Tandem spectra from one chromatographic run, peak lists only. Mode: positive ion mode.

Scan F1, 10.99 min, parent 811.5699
# m/z (Th)	INTENSITY
185.0402	34
201.0371	26
301.0878	81
315.1073	20
373.1130	67
385.1846	48
386.1820	20
423.2755	26
429.1715	25
457.2024	31
461.3587	36
497.3081	78
498.3135	34
513.2747	25
527.2792	21
569.3250	100
583.3430	29
584.3430	21
597.3557	24
611.3766	22
639.4070	33
669.4120	27
681.4228	33
695.4337	22
793.5507	32
807.5145	36
808.5253	38
809.5379	51

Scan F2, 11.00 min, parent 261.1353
# m/z (Th)	INTENSITY
111.0445	62
122.9917	67
165.0444	69
179.1349	60
201.1353	74
218.1599	67
245.0976	64
259.1074	100
259.1481	81
259.2810	67

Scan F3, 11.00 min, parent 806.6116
# m/z (Th)	INTENSITY
185.0467	39
201.0351	44
226.9519	27
301.0909	82
313.2711	37
315.1041	27
319.2372	24
319.2655	34
337.2679	27
373.1084	88
377.2750	36
385.1814	35
429.1688	25
430.9104	24
439.2708	26
457.2057	28
461.3560	47
497.3110	63
499.2412	32
527.2799	28
551.2685	31
569.3282	100
583.3382	26
611.3730	26
631.4888	36
632.5054	39
639.4053	44
793.5392	47

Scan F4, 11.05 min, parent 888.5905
# m/z (Th)	INTENSITY
123.0977	5
158.9650	13
159.0228	5
189.0225	5
242.9401	5
265.9565	5
386.0291	4
437.3667	5
453.5339	5
455.3128	100
456.3157	9
458.3318	5
495.1094	5
525.3069	5
531.2390	9
532.2542	5
533.2408	5
549.2424	5
549.3927	5
559.2271	10
591.2568	37
592.2715	9
608.2666	5
609.2719	17
610.2792	8
804.4701	5
812.8634	5
824.2745	4

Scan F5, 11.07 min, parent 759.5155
# m/z (Th)	INTENSITY
150.0647	7
158.9611	9
165.0906	7
191.1492	7
226.9475	16
277.1803	7
291.2037	6
325.1907	7
359.2566	11
361.1978	100
401.9312	7
415.2971	7
430.9117	7
445.2941	21
446.2924	11
453.3307	6
522.5967	9
607.5339	7
622.8861	8
624.7709	7
640.4026	7
691.4128	7
741.5012	7
755.4707	8
756.5185	7
757.0405	9
757.4720	11
757.5500	9

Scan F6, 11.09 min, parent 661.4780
# m/z (Th)	INTENSITY
157.1061	51
158.9682	40
214.1513	89
223.1117	53
238.0882	50
243.1802	100
284.8235	46
290.1891	41
301.1604	43
315.2049	44
320.8660	56
347.1294	42
348.1685	41
349.1958	80
350.2028	59
362.9242	44
446.8199	59
456.8453	59
458.9883	41
483.7631	49
504.0508	60
590.4352	43
614.4161	47
618.5027	50
628.4068	41
657.3591	98
658.3694	78
659.3511	61

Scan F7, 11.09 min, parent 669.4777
# m/z (Th)	INTENSITY
150.1281	29
158.9676	30
203.1019	29
226.9509	100
236.1451	33
283.2684	29
287.1964	31
307.2803	28
310.1338	33
311.2942	67
313.2786	31
343.0883	37
362.9351	73
380.2364	29
386.2169	30
395.0279	29
430.9120	61
480.5161	40
485.3929	30
490.4970	28
554.8269	29
588.4368	36
625.3820	36
658.4785	32
665.4597	28
666.9866	30
667.4091	65
667.5260	46

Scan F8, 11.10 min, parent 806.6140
# m/z (Th)	INTENSITY
166.0945	3
226.9508	9
229.1420	4
252.8765	3
263.2365	4
313.2751	4
319.2257	3
332.3394	3
353.2652	3
381.1567	3
396.3185	3
413.1770	7
415.1697	3
425.1779	12
467.3778	4
468.3770	3
497.3084	9
519.3625	4
547.3580	4
569.3302	4
582.2109	3
611.3702	4
631.4899	4
681.4186	100
682.4152	14
793.5498	9
803.5316	4
806.6130	4

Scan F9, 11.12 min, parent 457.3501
# m/z (Th)	INTENSITY
120.9649	5
185.8914	8
233.0144	9
233.0928	15
249.9729	9
320.8621	9
345.2144	100
346.2198	9
354.3562	8
363.2262	9
386.2321	8
393.1980	6
409.4082	8
421.7255	10
453.5421	7
454.2671	12
455.1947	7
455.3096	87

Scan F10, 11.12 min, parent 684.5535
# m/z (Th)	INTENSITY
69.0321	24
158.9649	25
167.1090	24
179.1029	23
197.9751	25
224.9763	25
244.9169	29
249.1555	27
271.1199	24
277.1778	57
278.1834	44
313.2726	45
381.2379	24
396.3339	28
481.2619	24
515.8885	25
544.8905	24
589.4455	100
590.4462	38
607.4511	33
609.4626	28
619.4676	27
621.4757	38
622.4751	29
625.4808	24
681.9150	25
682.0241	24
682.5856	28

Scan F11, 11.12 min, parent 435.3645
# m/z (Th)	INTENSITY
98.9855	100
126.9788	52
133.8537	63
149.0228	45
177.1320	51
184.8900	71
203.0648	69
211.1212	60
212.1085	47
214.2564	59
221.0501	61
226.9479	48
228.9431	67
252.8826	80
257.9335	56
271.3199	53
273.1654	52
275.1162	47
292.0701	57
301.1842	48
320.8587	77
375.2808	68
388.8553	69
392.9377	63
393.0837	48
410.4680	53
420.1412	47
433.1289	59

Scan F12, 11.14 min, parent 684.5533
# m/z (Th)	INTENSITY
137.0608	29
179.1055	19
214.1626	13
231.1777	19
257.2434	13
277.1760	44
278.1906	15
313.2746	29
314.2738	21
324.8385	15
346.9768	13
351.2169	20
352.2163	14
384.2375	13
385.1688	12
399.2513	12
407.2243	13
430.9344	16
450.8586	12
521.5861	12
589.4464	100
590.4457	55
591.4702	23
607.4529	16
614.3474	12
621.4703	12
623.5011	12
681.6081	14

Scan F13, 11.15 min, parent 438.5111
# m/z (Th)	INTENSITY
164.9727	59
171.0009	77
184.8887	53
187.2315	56
201.0279	58
212.1171	79
214.2564	80
256.2612	56
268.9514	68
305.3119	80
315.1592	71
332.2372	55
356.1792	56
371.1570	94
372.1646	70
391.0186	100
391.2271	67
407.2203	56
412.1712	55
421.2269	64
435.0081	62
435.3332	68
436.3636	85

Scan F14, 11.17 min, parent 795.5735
# m/z (Th)	INTENSITY
158.9646	20
169.1656	14
172.0512	14
226.9496	29
227.9621	13
246.2296	13
257.2560	13
263.2374	12
311.9160	13
337.2766	14
497.3063	24
498.3100	17
499.3228	22
514.3068	13
524.8335	17
539.3160	30
540.3160	37
587.4895	14
655.7423	14
660.7950	18
661.4651	100
662.4650	25
725.6580	15
727.4735	21
728.7701	19
735.4646	13
792.4715	16
793.5468	51

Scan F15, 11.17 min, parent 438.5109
# m/z (Th)	INTENSITY
158.9647	52
169.1475	39
184.8804	32
185.8885	38
186.2180	57
214.2498	75
217.1201	37
251.0468	31
271.3228	48
272.0806	35
320.8331	45
341.8977	36
371.1570	100
372.1523	68
436.2292	48

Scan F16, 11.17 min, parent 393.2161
# m/z (Th)	INTENSITY
158.9623	35
161.9597	50
184.8858	62
226.9457	100
289.1823	48
313.1686	48
352.8102	50
354.1872	42
391.2229	55
391.2677	53

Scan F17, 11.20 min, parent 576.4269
# m/z (Th)	INTENSITY
153.0607	6
158.9695	7
204.0212	6
226.9493	8
301.8712	7
302.2170	6
307.1094	15
308.1114	9
331.1889	6
363.1710	45
364.1704	15
419.2370	12
420.2315	11
475.2950	58
476.2996	17
477.2985	7
497.3243	7
505.1755	6
507.1429	6
520.3519	100
521.3588	20
522.3659	9
573.3922	9
573.4520	6
573.4903	8
574.4168	8
574.4337	14
574.8796	6

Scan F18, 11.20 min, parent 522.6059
# m/z (Th)	INTENSITY
122.1034	51
133.0807	65
135.0580	44
158.9770	40
202.8998	40
218.9153	46
226.9472	55
252.8977	54
255.3025	45
270.3119	100
271.3224	41
285.8141	54
320.8555	41
354.3852	57
375.1641	45
388.8503	58
388.8836	45
402.1507	64
419.0027	40
427.1613	47
455.3226	40
480.5273	42
506.5782	37
519.2104	55
519.8046	38
519.9090	38
520.2540	40
520.3221	95

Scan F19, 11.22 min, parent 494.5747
# m/z (Th)	INTENSITY
158.9657	18
167.0356	9
177.0707	10
177.1104	21
202.9056	12
223.1318	11
226.9522	100
231.2067	11
243.2870	9
254.2733	10
311.3278	10
362.9213	23
364.7914	9
381.2953	14
391.3840	9
406.1801	9
430.9149	10
454.8432	10
455.3134	13
456.3117	10
457.3382	10
472.8105	11
477.3524	10
491.2611	14
491.2925	18
492.3781	12
492.7849	11
492.8299	10

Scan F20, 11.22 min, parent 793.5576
# m/z (Th)	INTENSITY
109.0296	53
110.1025	51
114.0551	54
209.0380	46
239.2404	48
252.8725	46
272.0902	47
320.8650	47
437.0117	49
442.9062	50
473.9277	65
478.9060	54
497.2917	97
497.3113	51
497.3231	100
498.9059	48
537.2964	92
538.2979	49
539.3124	52
544.3598	55
545.3494	46
660.8090	68
723.5495	46
729.4474	52
729.9098	47
789.6900	61
789.8912	49
790.4940	55

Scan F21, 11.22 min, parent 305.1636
# m/z (Th)	INTENSITY
129.0548	59
188.2347	51
196.2005	57
233.1293	72
235.1331	67
247.1359	58
247.8842	62
303.0983	48
303.1398	100
303.1971	93
303.2457	51

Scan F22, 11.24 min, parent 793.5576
# m/z (Th)	INTENSITY
158.9623	44
227.9438	49
236.1382	41
243.0913	41
252.8756	41
254.9306	48
299.2179	44
313.2701	40
317.0828	43
319.2225	98
320.8613	68
336.9181	42
377.0864	41
401.8834	41
497.3057	100
498.3092	88
524.8189	41
537.2994	97
558.8497	44
565.3945	47
621.4540	47
629.0482	63
655.9046	48
692.3839	47
727.0625	41
727.4526	58
753.5360	42
779.4268	44

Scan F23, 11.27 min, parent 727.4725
# m/z (Th)	INTENSITY
141.0865	54
160.9731	63
165.0924	59
173.0809	48
218.9240	48
253.8765	56
260.2391	94
277.1326	51
285.3061	60
291.1888	51
317.9053	46
430.9373	47
437.7812	59
531.3983	47
585.4736	47
592.7824	53
593.8344	55
610.4141	48
657.3660	64
685.4338	100
692.4095	48
706.5501	79
722.2401	56
723.5585	67
724.3008	47
724.4990	81
725.5055	99
725.5778	55

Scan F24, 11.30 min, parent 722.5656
# m/z (Th)	INTENSITY
129.9883	49
158.9624	64
226.9523	100
230.1945	51
233.1147	44
263.1861	46
267.9603	61
273.0470	49
311.2841	46
321.1232	57
353.0425	48
379.1830	44
413.2672	49
430.9241	71
449.1490	49
473.1969	56
479.2600	48
481.5065	46
561.5126	44
569.4922	54
570.3759	60
680.4762	58
685.4384	56
685.6205	43
718.8274	73
719.5266	57
719.8229	62
720.6710	62

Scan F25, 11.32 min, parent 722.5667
# m/z (Th)	INTENSITY
135.0008	2
153.0861	2
158.9606	3
173.0767	2
181.9619	2
211.1390	2
226.9514	6
264.1853	2
305.1701	6
305.2327	2
399.2325	2
420.8855	2
430.9091	3
447.9050	5
448.4163	2
500.9730	2
515.8806	3
520.8423	2
595.4781	2
657.3608	3
685.4517	5
718.8201	6
719.4951	3
719.8234	4
720.3884	3
720.6014	2
720.8275	4
722.5561	100

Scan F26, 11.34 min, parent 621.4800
# m/z (Th)	INTENSITY
198.7797	35
207.1952	35
217.0794	44
226.9521	35
263.1345	36
267.1135	38
284.8144	35
295.1418	36
322.2255	38
323.1827	54
323.2194	43
337.2014	36
366.2434	47
366.2903	36
379.2452	72
420.9027	41
450.3274	41
452.3731	45
464.3204	36
465.3145	56
486.8537	39
523.5565	39
561.4483	55
580.3583	36
603.4594	43
618.4266	50
619.3983	100
619.5211	53

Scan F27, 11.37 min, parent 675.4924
# m/z (Th)	INTENSITY
93.0554	40
142.9345	40
185.1351	35
196.1089	42
197.9735	35
200.9524	32
226.9518	49
227.9503	35
303.1769	32
313.2782	32
351.2944	33
363.2064	39
401.9287	32
430.9222	43
445.3649	32
467.3830	34
472.9023	100
487.3630	32
607.2289	33
607.4357	60
609.3832	58
640.4373	35
640.9507	50
673.1300	35
673.3715	62
673.4171	35
673.4796	47
673.5402	37

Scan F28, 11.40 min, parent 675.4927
# m/z (Th)	INTENSITY
158.9626	92
161.1021	69
164.9213	46
171.1307	44
200.9474	58
226.9491	100
262.2500	47
268.9706	70
277.1827	59
313.2741	67
362.9338	48
363.2064	99
364.2127	56
383.2098	47
404.9134	46
417.2530	56
419.2317	92
419.3860	48
449.2070	82
474.9422	49
570.7265	61
604.3964	44
607.4473	60
609.4346	44
610.3067	44
640.9410	97
672.5818	98
673.4932	72

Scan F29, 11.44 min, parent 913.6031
# m/z (Th)	INTENSITY
103.0379	43
226.9534	87
265.9636	61
268.8896	50
285.0650	41
430.9067	68
438.4980	54
449.3669	41
495.5631	46
500.3172	74
515.3597	47
566.8902	48
588.2768	45
608.6005	53
621.4692	98
632.2444	58
657.3375	53
659.3690	78
685.3666	56
721.8574	50
814.5659	47
850.9594	41
909.5386	56
910.6404	100
911.5614	49
911.5807	49
911.6388	69
911.7286	44

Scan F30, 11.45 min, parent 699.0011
# m/z (Th)	INTENSITY
158.9605	37
226.9529	100
231.1920	19
264.2688	20
277.1369	23
311.0418	22
311.3010	20
313.2737	33
351.2124	33
362.9212	21
366.1493	31
397.2893	20
430.9131	50
454.3307	21
495.4456	20
529.3283	19
564.9180	18
566.8970	56
589.4556	21
590.4572	22
611.9562	23
656.3752	18
681.8889	19
696.3399	25
696.6512	33
697.0059	25
697.3697	22
697.4629	19

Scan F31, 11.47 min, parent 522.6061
# m/z (Th)	INTENSITY
133.0786	12
184.8859	15
216.9165	12
226.9522	17
230.0282	12
252.8796	20
254.2793	11
256.2642	11
270.3203	10
296.3266	15
320.8614	25
330.8563	12
355.2386	13
388.8517	21
421.0345	14
453.1685	12
456.3134	10
463.3039	11
480.5109	100
481.5170	33
485.2865	11
517.9965	11
519.3124	23
519.7691	10
519.8417	17
520.4283	18
520.4684	17
520.5759	13

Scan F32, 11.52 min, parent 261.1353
# m/z (Th)	INTENSITY
188.9895	10
207.1150	4
223.1323	6
242.1898	4
243.0703	5
247.1302	4
259.1147	4
259.1495	6
261.1328	100

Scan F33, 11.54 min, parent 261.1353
# m/z (Th)	INTENSITY
188.8417	7
190.9810	5
224.1530	9
259.1141	10
259.1558	6
259.2768	6
261.1316	100

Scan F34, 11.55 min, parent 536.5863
# m/z (Th)	INTENSITY
95.0996	40
109.0713	31
158.9648	30
190.8738	27
197.9721	26
215.7909	36
226.9477	47
228.9580	30
232.1310	33
242.2516	37
265.9621	100
267.1527	29
284.2905	47
318.7975	28
332.9232	27
362.9268	42
366.9226	37
407.1680	27
469.3210	29
470.3564	42
482.5330	38
494.5318	87
500.2858	36
516.4941	29
517.4670	36
533.3192	30
533.5778	33
534.4737	27

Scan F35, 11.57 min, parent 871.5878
# m/z (Th)	INTENSITY
107.0581	29
158.9685	21
226.9523	68
227.9589	37
333.2459	22
362.9293	80
430.9067	34
460.2336	25
488.2544	26
488.7910	22
522.5902	24
533.2506	92
534.2642	34
566.8605	39
592.2656	88
593.2764	100
594.2776	43
595.2733	25
611.3101	34
611.4675	23
732.4822	24
770.8518	22
867.5694	27
868.5094	41
868.5229	31
868.5601	36
869.5725	33
869.6592	27

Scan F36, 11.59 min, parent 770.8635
# m/z (Th)	INTENSITY
122.0948	18
136.8916	16
158.9653	32
226.9497	73
259.1940	13
265.9675	15
317.2533	12
319.1526	12
362.9261	61
363.9299	13
397.3046	15
410.1650	12
430.9128	100
464.8472	13
498.9005	60
499.9222	25
566.8843	33
567.8906	13
634.8732	40
635.8814	13
702.8663	17
703.5459	16
703.7637	13
752.5099	14
767.4168	18
768.4940	16
768.5861	12
768.6897	28

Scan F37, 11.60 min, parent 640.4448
# m/z (Th)	INTENSITY
137.0593	62
153.1593	59
165.0850	50
216.1270	54
226.9536	46
283.2730	51
290.1273	58
296.3607	60
317.1257	43
328.3558	46
355.1804	43
378.2896	50
437.1950	51
460.3995	46
470.9258	100
498.3196	48
541.4201	43
569.3215	81
570.2039	43
570.3084	43
578.3021	54
581.4604	52
591.3355	49
637.3020	50
637.4041	87
638.3425	50
638.4088	49
638.4833	43

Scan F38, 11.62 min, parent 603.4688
# m/z (Th)	INTENSITY
129.9883	100
158.9730	51
226.9491	76
228.9672	48
272.1762	48
277.1800	58
285.2365	45
293.2039	55
297.0778	62
301.2499	45
305.1382	45
320.2172	47
331.9908	45
333.9410	57
354.3308	48
435.1924	56
437.2333	49
450.7913	53
479.2339	46
568.4099	55
568.8987	48
589.4651	51
600.5386	55
600.9191	45
601.4150	72
601.4725	79
601.5319	67
601.5782	64

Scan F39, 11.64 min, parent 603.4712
# m/z (Th)	INTENSITY
142.9393	52
158.9649	62
226.9511	55
230.2247	64
285.2331	100
298.2636	71
303.1805	51
310.2631	53
319.2297	97
320.2314	51
326.3182	77
354.3313	70
362.9289	75
375.2533	63
376.2453	64
401.9425	56
430.9346	60
458.3783	58
502.5010	51
520.5641	59
529.2734	62
563.3912	52
565.1546	56
586.1693	58
586.5645	73
601.3093	70
601.3555	100
601.5195	53

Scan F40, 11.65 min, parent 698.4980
# m/z (Th)	INTENSITY
80.8779	22
156.9862	21
158.9621	40
167.0087	22
226.9518	100
297.0125	20
362.9201	22
369.3783	25
430.9135	87
446.9120	20
455.2737	21
522.5140	33
529.3472	20
559.3970	19
566.8852	35
594.4962	20
596.4583	19
615.5704	20
617.5076	21
630.8831	21
634.4780	22
638.6100	21
664.9439	21
681.6708	20
694.6342	30
695.4764	26
695.6207	36
696.6302	38

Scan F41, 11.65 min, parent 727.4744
# m/z (Th)	INTENSITY
109.1005	29
185.1135	32
224.9793	47
226.9569	37
256.1339	31
296.2482	31
330.2596	30
332.1358	34
362.9211	35
396.0724	29
409.2150	41
434.9432	51
435.1756	36
462.1828	30
487.9081	30
526.9545	30
547.4301	37
587.5192	40
602.4616	31
629.4493	31
657.3839	44
662.4335	42
685.4312	100
686.4244	31
699.4894	42
711.5211	31
725.4519	29
725.5287	73

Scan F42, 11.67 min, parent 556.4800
# m/z (Th)	INTENSITY
176.9915	62
204.9180	47
226.2646	47
243.1010	48
270.2716	50
271.1623	56
287.1587	44
298.1899	44
307.1471	44
320.8689	42
320.9759	45
352.9120	53
433.3296	50
464.5234	89
486.3965	70
490.9942	43
492.4594	56
524.7998	60
552.5919	52
553.3726	99
553.5654	73
553.6184	67
554.3663	51
554.4414	48
554.5203	53
554.6008	57
554.6326	43
554.8746	100

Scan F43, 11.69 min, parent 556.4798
# m/z (Th)	INTENSITY
151.1586	28
159.9701	26
217.1055	37
221.1180	27
226.9539	66
232.1613	26
277.9490	31
281.1735	27
283.1962	35
283.3201	27
304.9050	31
326.1849	33
349.2791	25
352.9056	40
426.4221	31
443.2964	26
461.2715	26
464.4915	26
486.3966	32
498.8000	29
553.3830	100
553.4812	31
553.6122	37
553.8741	55
554.3806	86
554.4788	51
554.5858	40
554.8663	79

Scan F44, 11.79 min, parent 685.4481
# m/z (Th)	INTENSITY
81.9140	6
158.9636	6
173.0711	6
183.0990	6
188.0687	6
226.9567	9
251.1229	6
281.9019	6
305.8723	8
336.9630	6
349.2088	6
362.9278	16
414.9076	6
430.9097	9
453.1906	6
457.8461	6
498.9118	6
540.4399	6
543.1036	6
544.4712	6
545.4856	6
547.2767	6
620.4376	8
651.4340	6
682.1099	8
682.4434	7
682.6508	6
683.4332	100

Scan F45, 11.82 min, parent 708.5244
# m/z (Th)	INTENSITY
243.0862	3
277.1738	4
307.1619	3
318.1092	3
362.9503	3
363.1718	4
383.1427	5
439.2035	27
440.2108	6
441.2072	3
495.2657	100
496.2718	31
497.2725	10
507.1658	3
551.3276	55
552.3298	17
553.3346	7
607.3932	16
608.3870	8
636.4803	5
639.4077	4
663.4536	76
663.5438	4
664.4543	39
664.5405	4
665.4645	14
666.4587	4
705.4919	4

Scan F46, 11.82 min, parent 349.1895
# m/z (Th)	INTENSITY
129.9884	53
193.0830	59
213.0083	56
308.2686	64
335.2740	61
346.1587	54
347.1739	100
347.2172	49

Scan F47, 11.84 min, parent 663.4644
# m/z (Th)	INTENSITY
124.0869	10
158.9643	22
226.9541	31
296.1972	10
317.2294	11
320.7948	10
362.9260	31
383.1413	14
430.9137	30
433.3638	10
439.2018	27
495.2632	55
496.2685	33
498.8988	12
505.3431	11
530.2773	10
551.3295	14
563.4061	10
593.3845	13
594.9241	11
606.2886	10
607.3868	44
608.3932	10
659.4866	22
660.4341	27
660.5038	29
661.4456	40
663.4569	100

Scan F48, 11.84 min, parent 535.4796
# m/z (Th)	INTENSITY
129.9816	29
137.1366	54
158.9637	27
197.0272	33
263.1154	29
270.3115	36
301.1052	33
312.7048	36
331.1649	28
334.9533	28
353.8100	31
399.0373	32
400.9479	31
401.9448	28
467.2332	31
471.7958	32
494.5321	52
508.2914	31
516.4906	37
532.3647	59
532.4112	42
532.4735	100
532.5566	28
532.8516	60
533.2485	28
533.3707	54
533.4689	80
533.8179	34

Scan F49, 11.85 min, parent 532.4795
# m/z (Th)	INTENSITY
148.9842	30
158.9592	25
209.0359	28
226.9519	100
237.1066	32
270.2755	27
296.3274	29
296.8655	28
320.1321	29
343.7043	30
401.9289	28
437.2421	28
449.7825	30
471.7934	29
472.8122	35
491.3085	30
492.5148	28
493.0482	26
497.7926	31
515.3921	32
529.3091	33
529.5535	25
529.8331	38
530.3329	27
530.5341	47

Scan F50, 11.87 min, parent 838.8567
# m/z (Th)	INTENSITY
157.1407	10
158.9680	16
161.1048	10
173.0787	100
174.1302	10
176.1388	10
179.1160	9
208.0524	10
226.9505	77
228.9549	10
265.9666	9
362.9235	15
367.8570	11
430.9189	20
469.9333	10
487.4724	10
498.9005	16
513.2693	10
534.5100	11
566.8873	29
575.4104	9
583.2449	14
615.3623	11
634.8863	16
635.0133	12
702.8680	42
797.4447	9
809.5344	12

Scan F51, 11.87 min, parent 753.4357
# m/z (Th)	INTENSITY
94.0648	8
94.0911	8
130.9679	11
204.0983	8
226.9506	8
258.9507	11
362.9341	8
379.9601	8
399.2073	9
419.2600	9
422.3015	13
495.5869	8
500.4503	9
513.9595	9
531.8446	8
556.8386	9
642.9370	11
683.4274	8
685.2682	8
685.4317	100
686.4307	63
693.3331	8
711.3879	12
712.3806	9
737.6145	9
750.5060	12
751.4059	8
751.4914	11

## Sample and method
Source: Cyanobacteria
Acquired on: maXis
Preparation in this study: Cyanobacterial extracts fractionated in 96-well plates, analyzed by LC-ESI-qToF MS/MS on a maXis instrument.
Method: LC-ESI-qToF MS/MS, maXis
Title: Cyanobacteria
